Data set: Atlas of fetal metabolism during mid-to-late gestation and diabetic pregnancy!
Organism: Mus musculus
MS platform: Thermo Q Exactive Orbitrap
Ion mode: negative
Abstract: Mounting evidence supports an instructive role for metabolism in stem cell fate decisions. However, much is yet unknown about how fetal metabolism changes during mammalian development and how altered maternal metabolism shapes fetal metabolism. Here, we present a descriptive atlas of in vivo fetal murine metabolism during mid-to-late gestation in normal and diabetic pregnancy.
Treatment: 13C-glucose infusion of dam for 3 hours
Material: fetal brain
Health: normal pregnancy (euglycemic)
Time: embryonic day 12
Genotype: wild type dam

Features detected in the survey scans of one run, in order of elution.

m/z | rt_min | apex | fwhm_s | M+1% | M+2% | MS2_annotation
239.2005 | 1.58 | 2.5e5 | 17 | - | - |
241.1800 | 1.58 | 2.5e5 | 12 | - | - |
295.2265 | 1.58 | 2.4e5 | 17 | - | - |
283.2279 | 1.58 | 2.4e5 | 23 | - | - |
280.2636 | 1.63 | 2.1e8 | 23 | 19 | 2 |
278.2481 | 1.63 | 2.6e7 | 23 | 19 | 5 |
254.2480 | 1.63 | 1.2e7 | 23 | 18 | 2 |
282.2792 | 1.63 | 6.4e6 | 29 | 20 | 3 |
205.1585 | 1.63 | 5.6e6 | 23 | 15 | - |
171.1376 | 1.63 | 5.5e6 | 15 | 8 | - |
342.2635 | 1.63 | 3.0e6 | 23 | 20 | 3 |
199.1690 | 1.63 | 2.2e6 | 17 | 14 | - |
292.2272 | 1.63 | 1.3e6 | 23 | 25 | - |
324.2530 | 1.63 | 1.3e6 | 26 | 24 | - |
185.1533 | 1.63 | 8.2e5 | 15 | - | - |
255.3402 | 1.63 | 7.5e5 | 26 | 21 | - |
310.2378 | 1.63 | 7.1e5 | 20 | - | - |
385.1773 | 1.63 | 6.9e5 | 20 | 24 | 25 |
294.2424 | 1.63 | 6.7e5 | 20 | - | - |
283.1337 | 1.63 | 5.1e5 | 29 | - | - |
70.0659 | 1.63 | 4.9e5 | 23 | - | - |
385.1642 | 1.63 | 4.7e5 | 21 | 23 | - |
269.1389 | 1.63 | 4.6e5 | 18 | - | - |
265.1070 | 1.63 | 4.5e5 | 21 | - | - |
340.2478 | 1.63 | 4.3e5 | 23 | - | - |
255.1277 | 1.63 | 3.1e5 | 32 | - | - |
283.1414 | 1.63 | 3.0e5 | 32 | - | - |
227.1077 | 1.63 | 2.8e5 | 17 | - | - |
355.1666 | 1.63 | 2.8e5 | 23 | - | - |
372.2738 | 1.63 | 2.5e5 | 20 | - | - |
341.2429 | 1.63 | 2.4e5 | 18 | - | - |
197.1533 | 1.63 | 2.4e5 | 15 | - | - |
157.1219 | 1.67 | 7.3e6 | 15 | 8 | - |
296.2583 | 1.67 | 1.7e6 | 21 | 17 | - |
280.1362 | 1.67 | 1.2e6 | 15 | 20 | - |
280.3840 | 1.67 | 8.7e5 | 18 | - | - |
226.2165 | 1.67 | 8.0e5 | 21 | 18 | - |
255.1898 | 1.67 | 7.0e5 | 29 | 18 | - |
401.1589 | 1.67 | 5.2e5 | 18 | 31 | - |
227.1650 | 1.67 | 4.4e5 | 20 | - | - |
253.1439 | 1.67 | 4.0e5 | 15 | - | - |
283.3855 | 1.67 | 3.9e5 | 26 | - | - |
211.1326 | 1.67 | 3.7e5 | 15 | - | - |
280.3267 | 1.67 | 3.2e5 | 29 | - | - |
280.2355 | 1.67 | 3.1e5 | 26 | 31 | - |
280.2021 | 1.67 | 2.8e5 | 29 | - | - |
312.2535 | 1.67 | 2.8e5 | 18 | - | - |
524.2759 | 1.67 | 2.7e5 | 18 | - | - |
169.1218 | 1.67 | 2.4e5 | 15 | - | - |
417.1540 | 1.72 | 2.9e6 | 18 | 27 | 5 |
280.2155 | 1.72 | 1.3e6 | 23 | 22 | - |
165.0394 | 1.72 | 7.7e5 | 15 | - | - |
155.1061 | 1.72 | 6.5e5 | 15 | - | - |
283.2142 | 1.72 | 5.5e5 | 29 | - | - |
584.3547 | 1.72 | 5.1e5 | 23 | 31 | - |
314.2691 | 1.72 | 4.2e5 | 18 | - | - |
500.2762 | 1.72 | 3.5e5 | 20 | 34 | - |
280.3079 | 1.72 | 2.9e5 | 23 | - | - |
393.2765 | 1.72 | 2.6e5 | 38 | - | - |
582.3390 | 1.72 | 2.5e5 | 20 | 26 | - |
452.2763 | 1.72 | 2.4e5 | 20 | - | - |
143.1061 | 1.77 | 1.7e7 | 12 | 8 | - |
163.0749 | 1.77 | 2.5e6 | 12 | 10 | - |
556.3232 | 1.77 | 1.6e6 | 20 | 30 | 7 |
233.0756 | 1.77 | 8.1e5 | 12 | - | - |
141.0905 | 1.77 | 4.7e5 | 15 | - | - |
720.8947 | 1.77 | 3.0e5 | 26 | 66 | - |
198.1850 | 1.77 | 2.9e5 | 20 | - | - |
467.1584 | 1.77 | 2.8e5 | 12 | - | - |
580.3231 | 1.77 | 2.5e5 | 18 | - | - |
280.1970 | 1.77 | 2.5e5 | 15 | - | - |
148.9510 | 1.83 | 1.3e6 | 18 | - | - |
202.0530 | 1.83 | 1.2e6 | 12 | - | - |
232.0677 | 1.83 | 4.4e5 | 12 | - | - |
170.1171 | 1.83 | 4.0e5 | 18 | - | - |
431.1332 | 1.83 | 3.7e5 | 18 | 20 | - |
465.1430 | 1.83 | 2.4e5 | 18 | - | - |
129.0905 | 1.87 | 2.8e6 | 12 | - | - |
313.1182 | 1.87 | 4.1e5 | 15 | - | - |
239.1754 | 1.87 | 2.3e5 | 12 | - | - |
188.0373 | 1.92 | 4.5e5 | 9 | - | - |
171.1011 | 1.92 | 2.6e5 | 18 | - | - |
115.0749 | 1.97 | 1.9e7 | 12 | - | - |
135.0436 | 1.97 | 9.5e6 | 12 | 8 | - |
129.0541 | 1.97 | 7.9e6 | 12 | - | - |
199.1438 | 1.97 | 3.0e6 | 9 | - | - |
112.9840 | 1.97 | 2.9e6 | 9 | - | - |
190.1434 | 1.97 | 9.8e5 | 9 | - | - |
202.1071 | 1.97 | 9.6e5 | 9 | - | - |
157.0854 | 1.97 | 7.3e5 | 12 | - | - |
159.1011 | 1.97 | 5.7e5 | 18 | - | - |
254.1152 | 1.97 | 4.7e5 | 12 | - | - |
218.0479 | 1.97 | 2.8e5 | 9 | - | - |
101.0592 | 2.13 | 9.1e5 | 54 | - | - |
169.0967 | 2.13 | 8.6e5 | 60 | 9 | - |
103.0385 | 2.13 | 7.8e5 | 22 | 4 | - |
190.0529 | 2.13 | 4.1e5 | 32 | 11 | 11 |
94.9790 | 2.18 | 1.1e6 | 83 | - | - |
148.9993 | 2.18 | 9.4e5 | 19 | 3 | - |
115.0385 | 2.18 | 5.3e5 | 32 | 5 | - |
91.0205 | 2.18 | 2.6e5 | 22 | - | - |
121.0279 | 2.34 | 1.1e8 | 38 | 8 | - |
134.0456 | 2.34 | 4.9e5 | 38 | - | - |
77.0380 | 2.34 | 2.6e5 | 38 | - | - |
121.0636 | 2.39 | 1.4e6 | 16 | 7 | - |
121.0426 | 2.39 | 1.3e6 | 19 | 8 | - |
121.0324 | 2.39 | 7.8e5 | 32 | 7 | 64 |
121.0315 | 2.39 | 6.5e5 | 28 | 8 | 76 |
121.0460 | 2.39 | 3.3e5 | 22 | - | - |
117.0542 | 2.44 | 5.2e5 | 41 | 7 | - |
121.0371 | 2.55 | 2.6e5 | 25 | 8 | - |
121.0620 | 2.60 | 4.0e5 | 19 | - | - |
170.9954 | 2.65 | 2.4e5 | 152 | - | - |
194.0114 | 2.71 | 3.3e5 | 32 | 9 | - |
87.0436 | 2.76 | 6.0e5 | 44 | 5 | - |
120.9915 | 2.76 | 5.3e5 | 28 | - | - |
121.0141 | 2.92 | 3.5e5 | 13 | - | - |
437.2123 | 3.18 | 6.5e5 | 35 | 19 | 4 |
218.1022 | 3.23 | 8.4e6 | 51 | 9 | 1 |
281.0980 | 3.23 | 2.5e5 | 38 | 10 | - |
111.0185 | 3.34 | 2.9e6 | 25 | 7 | 2 |
87.0072 | 3.34 | 5.8e5 | 32 | 14 | 10 |
94.9791 | 3.39 | 1.6e6 | 66 | - | - |
90.0173 | 3.39 | 2.5e5 | 32 | - | - |
189.0026 | 3.60 | 1.0e6 | 32 | 6 | 2 |
117.0178 | 3.60 | 7.5e5 | 35 | 4 | - |
130.0494 | 3.60 | 6.3e5 | 44 | 7 | 5 |
164.0702 | 3.60 | 5.1e5 | 10 | - | - |
161.0076 | 3.60 | 2.7e5 | 32 | 6 | - |
356.0280 | 3.65 | 5.2e5 | 19 | 15 | 16 |
379.0140 | 3.65 | 4.2e5 | 19 | 15 | - |
166.0165 | 3.71 | 4.4e6 | 38 | 7 | 14 |
134.0456 | 3.71 | 4.1e5 | 38 | 7 | - |
89.0229 | 3.76 | 1.5e6 | 22 | 10 | - |
92.0329 | 3.82 | 2.2e6 | 10 | - | - |
181.0492 | 3.87 | 1.6e6 | 32 | 9 | - |
112.0500 | 3.87 | 2.3e5 | 42 | - | - |
196.0271 | 3.92 | 6.0e5 | 35 | 7 | 5 |
178.0165 | 3.92 | 4.3e5 | 32 | 7 | 5 |
164.0702 | 3.97 | 8.3e6 | 22 | 9 | 1 |
89.0315 | 3.97 | 9.0e5 | 12 | - | - |
160.0600 | 3.97 | 8.9e5 | 38 | 8 | - |
92.0100 | 3.97 | 3.5e5 | 9 | - | - |
92.0570 | 3.97 | 2.7e5 | 22 | - | - |
89.0228 | 4.03 | 8.7e7 | 13 | 7 | 12 |
92.0431 | 4.03 | 5.3e5 | 10 | - | - |
92.0328 | 4.08 | 4.4e7 | 26 | 0 | 1 |
90.0262 | 4.08 | 1.4e7 | 16 | 0 | 4 |
187.0405 | 4.08 | 2.5e6 | 26 | - | - |
190.0505 | 4.08 | 2.4e6 | 26 | 16 | 8 |
89.0448 | 4.08 | 9.8e5 | 13 | - | - |
89.0002 | 4.08 | 8.3e5 | 19 | 13 | 11 |
188.0438 | 4.08 | 7.9e5 | 26 | - | - |
89.0197 | 4.08 | 6.3e5 | 16 | - | - |
186.0441 | 4.08 | 5.6e5 | 26 | - | - |
189.0542 | 4.08 | 5.4e5 | 26 | 16 | 70 |
193.0606 | 4.08 | 5.0e5 | 26 | - | - |
89.0201 | 4.08 | 4.6e5 | 35 | - | - |
166.0528 | 4.13 | 3.3e6 | 178 | - | - |
103.0385 | 4.13 | 1.3e6 | 51 | 5 | - |
89.0127 | 4.13 | 1.1e6 | 13 | - | - |
89.0319 | 4.13 | 1.0e6 | 13 | 11 | 51 |
189.0472 | 4.13 | 5.8e5 | 26 | - | - |
92.0420 | 4.13 | 5.1e5 | 13 | - | - |
88.9996 | 4.13 | 4.7e5 | 16 | - | - |
89.0341 | 4.13 | 3.1e5 | 35 | - | - |
89.0229 | 4.19 | 7.3e7 | 13 | 0 | 15 |
89.0144 | 4.24 | 7.9e5 | 13 | 3 | 14 |
135.0647 | 4.24 | 5.0e5 | 29 | 5 | - |
92.0238 | 4.24 | 3.8e5 | 19 | - | - |
89.0228 | 4.29 | 8.4e7 | 26 | 0 | - |
94.9790 | 4.29 | 2.2e6 | 73 | - | - |
172.9564 | 4.29 | 2.8e5 | 35 | - | - |
91.0385 | 4.35 | 2.4e5 | 26 | - | - |
92.0329 | 4.40 | 1.9e7 | 16 | - | - |
152.0008 | 4.40 | 8.7e6 | 19 | 3 | 4 |
130.0857 | 4.46 | 8.4e6 | 35 | 6 | - |
193.0703 | 4.46 | 9.7e5 | 32 | 7 | - |
207.0761 | 4.46 | 3.1e5 | 29 | 10 | - |
217.0816 | 4.51 | 3.8e5 | 29 | 24 | 20 |
146.9644 | 4.56 | 3.5e5 | 16 | - | - |
160.0963 | 4.61 | 4.2e5 | 35 | 7 | - |
103.0133 | 4.61 | 3.4e5 | 28 | 6 | - |
158.1171 | 4.61 | 2.7e5 | 32 | 15 | - |
204.0857 | 4.61 | 2.6e5 | 60 | 9 | - |
202.1071 | 4.67 | 2.9e5 | 38 | 18 | - |
173.0076 | 4.67 | 2.6e5 | 31 | 8 | - |
264.1079 | 4.67 | 2.6e5 | 32 | 19 | - |
128.0337 | 4.72 | 1.7e6 | 35 | 10 | 8 |
155.0083 | 4.72 | 8.3e5 | 28 | - | - |
144.0287 | 4.82 | 6.0e5 | 28 | 6 | 14 |
187.0709 | 4.82 | 4.9e5 | 31 | 10 | - |
178.0707 | 4.87 | 2.3e6 | 28 | 6 | 1 |
116.0702 | 4.87 | 1.8e6 | 28 | 5 | - |
169.0967 | 4.87 | 6.7e5 | 73 | 8 | - |
126.0181 | 4.87 | 2.8e5 | 28 | 7 | - |
146.0443 | 4.93 | 8.7e6 | 25 | 6 | 55 |
116.0337 | 4.93 | 3.0e5 | 28 | - | - |
139.0133 | 4.93 | 2.4e5 | 28 | 6 | - |
189.0391 | 5.03 | 3.9e5 | 22 | 8 | - |
203.0813 | 5.08 | 2.1e6 | 25 | - | - |
124.9899 | 5.08 | 1.6e6 | 19 | 2 | 4 |
94.9791 | 5.13 | 2.1e6 | 34 | - | - |
199.0363 | 5.19 | 1.1e7 | 25 | 5 | 1 |
157.0239 | 5.24 | 3.7e5 | 29 | - | - |
373.0014 | 5.24 | 2.9e5 | 29 | 13 | - |
89.0229 | 5.29 | 1.8e6 | 26 | - | - |
391.0633 | 5.29 | 5.2e5 | 22 | 13 | 3 |
383.0453 | 5.34 | 6.0e5 | 19 | 15 | - |
372.9693 | 5.34 | 4.0e5 | 36 | 14 | 8 |
191.0183 | 5.40 | 1.4e7 | 32 | 7 | 1 |
129.0178 | 5.40 | 6.2e6 | 32 | 5 | 1 |
294.9923 | 5.40 | 6.3e5 | 51 | 5 | 3 |
85.0280 | 5.40 | 2.5e5 | 39 | - | - |
163.0597 | 5.45 | 9.9e5 | 26 | 6 | - |
173.0553 | 5.45 | 3.2e5 | 29 | 8 | 6 |
152.9942 | 5.51 | 3.0e5 | 26 | - | - |
187.0961 | 5.51 | 2.5e5 | 26 | 12 | - |
116.0702 | 5.56 | 5.9e6 | 23 | 5 | - |
376.1170 | 5.56 | 2.8e5 | 36 | 17 | 6 |
243.0612 | 5.62 | 1.1e6 | 26 | 10 | 2 |
172.9565 | 5.78 | 5.1e5 | 48 | - | - |
254.0144 | 5.78 | 2.7e5 | 45 | - | - |
170.9954 | 5.89 | 2.3e5 | 48 | - | - |
114.0545 | 5.94 | 7.9e6 | 28 | 6 | 2 |
383.1211 | 5.94 | 8.1e5 | 16 | 19 | - | Tyrosine, C9H11NO3 [2M+Na-2H]-
270.0644 | 5.94 | 6.8e5 | 19 | - | - |
354.0306 | 5.94 | 5.3e5 | 22 | 14 | 6 |
202.0472 | 5.94 | 5.1e5 | 22 | 10 | - |
391.1531 | 5.94 | 4.8e5 | 19 | 15 | 3 |
180.0652 | 5.99 | 6.4e6 | 25 | 10 | - |
139.0417 | 6.05 | 3.3e5 | 22 | - | - |
151.0596 | 6.05 | 3.1e5 | 25 | - | - |
164.0372 | 6.10 | 4.2e5 | 16 | - | - |
341.1703 | 6.10 | 4.0e5 | 19 | 16 | - |
362.1014 | 6.15 | 3.9e5 | 22 | 12 | - |
287.0511 | 6.20 | 2.5e6 | 22 | 12 | 3 |
111.0184 | 6.20 | 3.2e5 | 25 | 6 | 16 |
222.0972 | 6.26 | 3.8e6 | 22 | 8 | 1 |
101.0229 | 6.26 | 2.4e6 | 22 | 4 | - |
163.0233 | 6.26 | 1.4e6 | 25 | 5 | 1 |
173.0917 | 6.26 | 1.2e6 | 22 | 7 | - |
133.0127 | 6.26 | 4.2e5 | 35 | 5 | 40 |
383.1126 | 6.26 | 4.1e5 | 22 | 18 | - |
103.0021 | 6.26 | 2.9e5 | 25 | - | - |
220.1178 | 6.26 | 2.8e5 | 22 | 10 | - |
135.0283 | 6.31 | 1.7e7 | 35 | 5 | 1 |
94.9791 | 6.31 | 2.3e6 | 60 | - | - |
327.0556 | 6.31 | 4.3e5 | 35 | 11 | - |
181.0274 | 6.31 | 2.9e5 | 35 | - | - |
245.0421 | 6.36 | 1.5e6 | 22 | 6 | 2 |
211.0000 | 6.36 | 4.7e5 | 22 | 7 | - |
279.0519 | 6.36 | 4.6e5 | 16 | 10 | - |
96.9682 | 6.41 | 2.1e6 | 9 | - | - |
167.0196 | 6.41 | 1.3e6 | 25 | 5 | - |
303.0571 | 6.41 | 3.1e5 | 19 | 10 | - |
165.0390 | 6.52 | 1.3e6 | 26 | 5 | - |
272.0534 | 6.52 | 7.7e5 | 22 | 7 | 37 |
196.0732 | 6.52 | 6.4e5 | 19 | 8 | 35 |
270.9451 | 6.52 | 3.6e5 | 32 | 8 | 104 |
305.0438 | 6.52 | 3.0e5 | 26 | 12 | - |
96.9682 | 6.57 | 8.2e6 | 16 | 1 | 37 |
320.0909 | 6.57 | 7.5e5 | 19 | 14 | 4 |
246.0562 | 6.57 | 5.9e5 | 26 | 8 | 37 |
179.0547 | 6.57 | 3.3e5 | 26 | - | - |
162.8376 | 6.57 | 3.3e5 | 22 | - | - |
160.8405 | 6.57 | 3.2e5 | 22 | - | - |
189.0027 | 6.57 | 3.1e5 | 26 | - | - |
252.8831 | 6.57 | 3.0e5 | 26 | - | - |
117.0178 | 6.57 | 2.6e5 | 29 | - | - |
92.9265 | 6.57 | 2.6e5 | 16 | - | - |
226.9953 | 6.63 | 4.6e6 | 35 | 6 | 32 |
208.9334 | 6.63 | 1.9e6 | 26 | - | - |
210.9304 | 6.63 | 7.6e5 | 26 | - | - |
226.0112 | 6.63 | 4.0e5 | 35 | 7 | 35 |
208.9845 | 6.63 | 4.0e5 | 60 | - | - |
254.8810 | 6.63 | 3.1e5 | 26 | - | - |
145.0127 | 6.68 | 1.0e6 | 32 | - | - |
197.8066 | 6.68 | 4.3e5 | 29 | - | - |
286.9110 | 6.68 | 3.3e5 | 26 | - | - |
195.8095 | 6.68 | 3.1e5 | 29 | - | - |
242.0330 | 6.73 | 3.8e6 | 20 | 6 | 4 |
192.0500 | 6.73 | 5.7e5 | 17 | 9 | - |
217.0472 | 6.73 | 4.9e5 | 20 | 10 | 36 |
157.0352 | 6.79 | 4.9e5 | 16 | - | - |
195.0497 | 6.84 | 1.2e7 | 20 | 7 | 1 |
118.0495 | 6.84 | 3.9e6 | 19 | 4 | - |
166.0528 | 6.84 | 1.7e6 | 137 | - | - |
275.0531 | 6.84 | 7.2e5 | 16 | 10 | 32 |
115.0021 | 6.84 | 6.0e5 | 66 | - | - |
271.0031 | 6.95 | 7.8e5 | 47 | - | - |
297.9715 | 6.95 | 4.9e5 | 16 | - | - |
126.0015 | 7.00 | 4.2e6 | 9 | - | - |
364.0906 | 7.00 | 8.3e5 | 19 | 11 | 5 |
123.9706 | 7.06 | 8.1e5 | 19 | - | - |
124.0249 | 7.06 | 4.0e5 | 31 | - | - |
874.0927 | 7.06 | 3.4e5 | 19 | 36 | 36 |
124.0212 | 7.11 | 2.4e6 | 25 | 2 | 5 |
124.0105 | 7.11 | 1.6e6 | 25 | 8 | 75 |
124.0095 | 7.11 | 1.3e6 | 22 | 9 | 88 |
124.0006 | 7.11 | 1.1e6 | 19 | - | - |
123.9677 | 7.11 | 1.1e6 | 16 | - | - |
123.9890 | 7.11 | 9.3e5 | 22 | 6 | 11 |
624.0636 | 7.11 | 6.2e5 | 19 | 18 | 22 |
123.9993 | 7.11 | 5.1e5 | 16 | - | - |
124.0151 | 7.11 | 4.5e5 | 22 | - | - |
749.0781 | 7.11 | 3.9e5 | 19 | 20 | 26 |
163.9983 | 7.11 | 3.8e5 | 28 | - | - |
335.0939 | 7.11 | 2.6e5 | 41 | 10 | - |
124.0057 | 7.16 | 2.1e8 | 19 | 0 | 4 |
249.0210 | 7.16 | 2.5e7 | 19 | 4 | 9 |
125.0091 | 7.16 | 4.5e6 | 22 | - | - |
318.0946 | 7.16 | 2.5e6 | 25 | 11 | 2 |
499.0494 | 7.16 | 1.8e6 | 22 | 11 | 16 |
125.0052 | 7.16 | 1.5e6 | 22 | 4 | 14 |
171.0049 | 7.16 | 1.3e6 | 25 | 4 | - |
79.9554 | 7.16 | 1.3e6 | 16 | - | - |
381.1088 | 7.16 | 1.1e6 | 19 | 12 | - |
130.0494 | 7.16 | 8.9e5 | 19 | 6 | - |
374.0352 | 7.16 | 3.0e5 | 19 | 28 | - |
256.0945 | 7.16 | 2.4e5 | 25 | - | - |
124.0197 | 7.21 | 1.9e6 | 12 | 3 | 6 |
124.0012 | 7.21 | 1.7e6 | 22 | - | - |
91.0489 | 7.21 | 1.3e6 | 12 | - | - |
125.0028 | 7.21 | 6.9e5 | 25 | 8 | 30 |
147.0670 | 7.21 | 6.1e5 | 9 | - | - |
123.9971 | 7.21 | 4.9e5 | 18 | - | - |
124.0132 | 7.21 | 3.6e5 | 22 | - | - |
316.0330 | 7.26 | 1.8e6 | 24 | 8 | 4 |
123.9918 | 7.26 | 1.6e6 | 15 | 3 | 7 |
505.1042 | 7.26 | 5.1e5 | 21 | 12 | - |
298.0224 | 7.26 | 4.2e5 | 24 | - | - |
630.1187 | 7.26 | 2.3e5 | 25 | - | - |
130.0606 | 7.31 | 7.5e6 | 22 | 4 | - |
300.0383 | 7.31 | 5.7e6 | 22 | 9 | 5 |
359.0413 | 7.31 | 1.3e6 | 18 | 11 | 3 |
173.0077 | 7.31 | 4.6e5 | 73 | - | - |
175.0493 | 7.31 | 4.6e5 | 18 | - | - |
254.0143 | 7.31 | 4.4e5 | 28 | 10 | - |
270.0756 | 7.31 | 3.1e5 | 25 | 12 | - |
787.1142 | 7.31 | 2.9e5 | 28 | 36 | 16 |
175.0233 | 7.36 | 4.6e7 | 25 | 7 | 1 |
88.0389 | 7.36 | 9.7e6 | 15 | 6 | - |
174.0155 | 7.36 | 4.4e6 | 34 | 6 | 1 |
351.0555 | 7.36 | 1.8e6 | 22 | 15 | 4 |
358.0449 | 7.36 | 3.3e5 | 18 | - | - |
145.0603 | 7.41 | 1.7e7 | 25 | 11 | 10 |
662.0995 | 7.41 | 2.5e6 | 25 | 31 | 11 |
371.0816 | 7.41 | 9.9e5 | 25 | 14 | 4 |
108.0109 | 7.41 | 9.6e5 | 22 | - | - |
367.0503 | 7.41 | 9.5e5 | 28 | 15 | 3 |
346.0544 | 7.41 | 9.4e5 | 25 | 16 | 4 |
127.0497 | 7.41 | 4.2e5 | 25 | 13 | 11 |
148.0703 | 7.41 | 4.0e5 | 28 | - | - |
379.0673 | 7.41 | 3.6e5 | 25 | 12 | - |
540.0514 | 7.41 | 3.2e5 | 25 | 23 | 11 |
131.0446 | 7.47 | 3.1e6 | 24 | 5 | - |
175.0470 | 7.47 | 2.7e5 | 27 | - | - |
385.0610 | 7.47 | 2.5e5 | 24 | 13 | - |
165.0178 | 7.52 | 1.7e6 | 27 | 9 | - |
175.0843 | 7.52 | 3.4e5 | 28 | - | - |
154.0606 | 7.57 | 1.7e6 | 64 | 7 | - |
431.0893 | 7.57 | 1.2e6 | 18 | - | - |
146.0443 | 7.62 | 2.0e7 | 9 | - | - |
150.0575 | 7.62 | 5.8e5 | 12 | - | - |
218.0657 | 7.62 | 5.2e5 | 25 | - | - |
306.0754 | 7.67 | 1.0e7 | 21 | 10 | 4 |
152.5330 | 7.67 | 4.4e5 | 21 | 11 | - |
338.0716 | 7.67 | 3.8e5 | 18 | 34 | - |
146.0371 | 7.67 | 2.5e5 | 27 | - | - |
147.0477 | 7.72 | 1.5e7 | 12 | - | - |
96.9680 | 7.72 | 1.1e7 | 12 | - | - |
146.0262 | 7.72 | 4.8e5 | 21 | - | - |
188.0550 | 7.77 | 2.7e6 | 21 | 10 | 11 |
102.0545 | 7.77 | 2.1e6 | 15 | - | - |
129.0371 | 7.77 | 5.9e5 | 15 | - | - |
307.0721 | 7.77 | 5.6e5 | 21 | - | - |
231.0610 | 7.77 | 5.3e5 | 21 | 10 | 9 |
146.0918 | 7.77 | 5.0e5 | 15 | - | - |
489.1406 | 7.77 | 2.4e5 | 18 | 22 | - |
214.0473 | 7.82 | 4.3e6 | 24 | 5 | 1 |
130.0404 | 7.82 | 8.9e5 | 15 | - | - |
161.0440 | 7.82 | 6.6e5 | 27 | 11 | 24 |
146.0397 | 7.82 | 6.1e5 | 18 | - | - |
145.9985 | 7.82 | 5.4e5 | 12 | - | - |
134.0349 | 7.82 | 5.0e5 | 15 | - | - |
261.0719 | 7.82 | 4.5e5 | 21 | 13 | 17 |
104.0611 | 7.82 | 3.6e5 | 15 | - | - |
146.0443 | 7.87 | 7.3e7 | 24 | - | - |
148.0510 | 7.87 | 2.6e7 | 24 | - | - |
147.0477 | 7.87 | 1.9e7 | 15 | - | - |
149.0544 | 7.87 | 6.7e6 | 24 | - | - |
128.0337 | 7.87 | 3.1e6 | 27 | - | - |
150.0577 | 7.87 | 2.4e6 | 24 | 13 | - |
104.0337 | 7.87 | 1.2e6 | 24 | 12 | - |
103.0578 | 7.87 | 7.2e5 | 24 | - | - |
135.0385 | 7.87 | 3.7e5 | 12 | - | - |
244.0581 | 7.92 | 3.1e7 | 24 | 6 | 1 |
96.9681 | 7.92 | 2.0e7 | 18 | - | - |
182.0573 | 7.92 | 6.9e6 | 24 | 5 | - |
